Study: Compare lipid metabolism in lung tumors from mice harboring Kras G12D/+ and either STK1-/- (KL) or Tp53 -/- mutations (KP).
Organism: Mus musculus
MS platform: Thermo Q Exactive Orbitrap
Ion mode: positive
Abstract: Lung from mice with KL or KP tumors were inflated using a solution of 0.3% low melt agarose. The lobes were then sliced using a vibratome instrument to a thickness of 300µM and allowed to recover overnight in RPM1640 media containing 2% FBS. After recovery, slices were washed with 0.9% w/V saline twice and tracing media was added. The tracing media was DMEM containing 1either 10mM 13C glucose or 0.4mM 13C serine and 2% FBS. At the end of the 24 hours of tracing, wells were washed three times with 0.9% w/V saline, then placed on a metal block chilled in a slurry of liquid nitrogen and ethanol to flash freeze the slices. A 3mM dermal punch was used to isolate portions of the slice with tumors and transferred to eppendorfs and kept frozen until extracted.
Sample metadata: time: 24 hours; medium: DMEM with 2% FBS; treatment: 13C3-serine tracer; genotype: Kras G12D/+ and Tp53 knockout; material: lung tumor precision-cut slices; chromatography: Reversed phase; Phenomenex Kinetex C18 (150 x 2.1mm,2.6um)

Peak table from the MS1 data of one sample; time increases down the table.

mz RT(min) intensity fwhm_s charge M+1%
864.838 13.82 1.4e6 31 1 67
896.637 13.82 9.8e5 59 - -
804.647 13.82 9.6e5 8 1 52
914.661 13.82 8.5e5 7 - -
739.606 13.82 7.1e5 14 - -
716.522 13.82 7.0e5 24 - -
999.811 13.82 4.1e6 14 1 67
712.587 13.82 1.7e6 6 1 51
733.593 13.82 1.2e6 7 - -
970.725 13.82 1.1e6 15 1 64
953.747 13.82 9.1e5 15 - -
879.762 13.82 8.9e5 12 - -
667.526 13.83 5.1e6 5 1 41
996.801 13.83 4.5e6 15 1 69
772.273 13.83 2.6e6 5 1 68
932.865 13.83 2.5e6 18 1 57
911.824 13.83 1.1e6 24 - -
894.737 13.83 1.1e6 19 - -
864.766 13.83 9.2e5 13 1 85
942.739 13.83 6.8e5 17 1 79
954.750 13.84 3.4e6 14 1 70
618.609 13.84 1.1e6 5 - -
952.744 13.85 2.1e6 14 - -
586.527 13.85 1.4e6 8 - -
900.647 13.85 9.9e5 7 1 59
746.635 13.85 9.0e5 8 - -
968.718 13.85 8.6e5 13 - -
734.605 13.85 7.7e5 6 - -
738.603 13.86 1.1e6 13 - -
905.790 13.86 1.0e6 13 - -
967.715 13.86 8.5e5 18 - -
625.516 13.87 5.6e6 6 1 38
896.710 13.87 2.5e6 16 - -
774.637 13.87 2.1e6 9 1 51
600.556 13.87 1.9e6 6 1 44
813.547 13.87 1.7e6 29 - -
915.795 13.87 1.1e6 13 - -
676.550 13.87 1.0e6 5 - -
918.806 13.87 7.5e5 12 - -
600.506 13.87 6.2e5 20 - -
951.741 13.88 2.8e6 13 - -
885.811 13.88 2.0e6 16 - -
800.698 13.88 1.7e6 5 - -
882.741 13.88 1.7e6 13 - -
611.539 13.88 1.3e6 7 1 49
953.809 13.88 8.5e5 17 - -
643.527 13.89 4.8e6 7 1 43
565.519 13.89 3.1e6 6 1 46
621.545 13.89 2.5e6 8 1 44
916.832 13.89 9.8e5 25 - -
992.755 13.89 8.5e5 19 - -
670.576 13.89 3.0e6 6 1 50
884.807 13.89 2.1e6 17 - -
758.605 13.90 5.3e6 7 1 51
810.638 13.90 1.7e6 7 1 65
830.663 13.90 1.5e6 9 1 48
523.508 13.90 1.0e6 6 - -
802.703 13.90 7.7e5 4 - -
942.694 13.91 4.6e6 6 1 59
844.725 13.91 3.9e6 7 1 31
562.527 13.91 2.3e6 6 - -
652.550 13.91 2.0e6 5 1 58
914.793 13.91 1.9e6 10 - -
897.713 13.91 1.4e6 15 1 36
881.800 13.91 1.2e6 8 1 74
917.802 13.91 1.2e6 15 - -
867.728 13.91 1.1e6 15 - -
863.698 13.91 7.2e5 4 - -
938.780 13.91 6.5e5 3 - -
886.816 13.92 1.3e6 16 - -
728.634 13.92 1.0e6 12 - -
956.757 13.92 8.1e5 16 - -
579.534 13.93 6.7e6 6 1 41
776.652 13.93 4.7e6 8 - -
893.699 13.93 4.2e6 13 - -
800.653 13.93 2.3e6 9 1 50
883.806 13.93 1.4e6 12 - -
887.820 13.93 1.3e6 15 - -
889.826 13.93 7.2e5 14 - -
561.524 13.94 6.1e6 6 - -
670.611 13.94 2.3e6 6 - -
671.614 13.94 1.7e6 5 1 46
884.771 13.94 1.0e6 18 - -
944.754 13.94 7.9e5 11 - -
906.793 13.94 7.7e5 12 - -
919.842 13.94 6.9e5 23 - -
563.530 13.94 6.8e5 4 - -
834.789 13.95 2.8e6 29 - -
777.656 13.96 2.2e6 8 1 44
839.770 13.96 1.1e6 15 - -
578.512 13.96 9.0e5 12 - -
688.587 13.96 6.1e6 8 1 45
692.655 13.96 3.0e6 6 1 49
876.645 13.96 2.7e6 6 1 60
890.722 13.96 2.4e6 13 1 81
850.653 13.96 1.5e6 5 - -
853.715 13.96 1.2e6 7 1 84
837.764 13.97 7.3e6 13 - -
835.758 13.97 4.6e6 14 1 36
714.603 13.97 2.3e6 7 1 48
855.744 13.97 1.7e6 10 1 53
684.650 13.97 1.6e6 7 1 48
760.621 13.97 1.6e6 5 - -
599.503 13.97 1.5e6 17 - -
671.561 13.97 1.0e6 7 1 60
912.829 13.97 8.0e5 9 - -
895.740 13.97 7.2e5 19 - -
888.823 13.97 7.1e5 16 - -
652.652 13.98 2.0e6 5 1 33
1646.369 13.98 1.2e6 4 1 149
852.683 13.99 2.5e6 10 1 52
811.790 13.99 1.1e6 19 - -
851.656 13.99 1.0e6 4 - -
890.781 13.99 8.3e5 13 - -
804.765 13.99 6.5e5 17 - -
614.623 13.99 6.2e5 6 - -
838.767 14.00 3.9e6 15 - -
805.770 14.00 1.2e6 13 - -
978.774 14.00 1.1e6 5 1 56
916.797 14.00 8.3e5 16 - -
817.809 14.00 7.6e5 4 1 68
832.620 14.00 6.4e5 7 - -
773.653 14.01 6.6e6 6 1 46
796.739 14.01 5.6e6 19 1 62
650.645 14.01 4.5e6 3 - -
835.793 14.01 1.7e6 26 1 43
968.754 14.01 1.2e6 8 - -
852.646 14.01 1.2e6 6 - -
1624.388 14.01 1.0e6 5 1 129
615.580 14.01 8.9e5 7 - -
939.857 14.01 8.8e5 20 - -
652.535 14.01 7.6e5 6 - -
861.699 14.01 6.8e5 7 - -
814.553 14.01 6.4e5 8 - -
927.741 14.01 6.4e5 5 - -
664.587 14.02 6.1e6 6 1 45
651.649 14.02 3.1e6 4 - -
642.618 14.02 1.8e6 5 1 49
910.821 14.02 1.7e6 20 - -
807.776 14.02 1.3e6 9 1 57
636.558 14.02 1.2e6 6 - -
785.625 14.02 8.1e5 9 - -
891.783 14.02 7.1e5 5 - -
761.624 14.02 7.0e5 8 - -
630.597 14.02 6.7e5 4 - -
820.699 14.02 4.3e6 6 1 72
802.669 14.02 4.0e6 7 1 44
660.628 14.02 2.2e6 6 1 47
676.660 14.02 8.3e5 6 - -
626.571 14.03 1.3e6 6 1 57
860.695 14.03 1.2e6 5 - -
614.576 14.03 1.1e6 5 - -
591.534 14.04 9.1e5 6 1 44
806.772 14.04 8.2e5 8 - -
856.679 14.04 7.8e5 6 - -
1650.378 14.04 7.4e5 7 - -
658.649 14.04 7.1e5 7 - -
821.821 14.04 6.3e5 13 - -
894.694 14.05 7.1e6 9 1 60
784.622 14.05 1.1e6 9 - -
799.669 14.05 1.1e6 7 1 45
831.720 14.05 6.7e5 9 - -
683.625 14.07 1.0e6 7 - -
1652.376 14.07 7.7e5 7 1 118
853.654 14.09 3.7e6 7 1 41
830.718 14.09 1.3e6 7 - -
654.639 14.09 8.1e5 9 1 48
1245.529 14.09 6.2e5 4 - -
622.577 14.09 1.0e6 6 - -
1656.408 14.10 3.6e6 6 1 109
840.689 14.10 2.0e6 6 - -
1659.419 14.10 1.1e6 5 - -
839.634 14.10 6.7e5 8 - -
876.660 14.11 7.8e5 17 1 86
845.727 14.12 1.4e6 8 - -
826.667 14.12 1.1e6 10 1 69
636.628 14.13 6.8e5 6 1 60
632.561 14.13 6.3e5 7 - -
881.681 14.14 7.0e5 3 - -
644.595 14.15 4.1e6 6 - -
1658.415 14.15 2.4e6 6 - -
586.591 14.15 1.4e6 6 - -
1004.789 14.15 1.2e6 6 1 63
803.762 14.15 1.1e6 6 - -
1244.219 14.15 1.0e6 3 1 79
863.697 14.16 4.6e6 10 - -
717.637 14.16 4.2e6 16 - -
865.705 14.16 9.9e5 9 - -
726.696 14.16 9.4e5 12 - -
665.591 14.17 3.1e6 6 - -
645.599 14.17 1.9e6 6 1 39
587.595 14.17 6.5e5 5 - -
864.700 14.18 2.8e6 8 - -
970.785 14.18 1.7e6 16 1 72
880.678 14.18 1.1e6 7 - -
895.873 14.18 9.6e5 17 - -
834.637 14.18 7.6e5 8 - -
786.638 14.18 6.3e5 6 1 49
1270.235 14.19 2.0e6 4 1 95
933.847 14.19 1.6e6 30 1 52
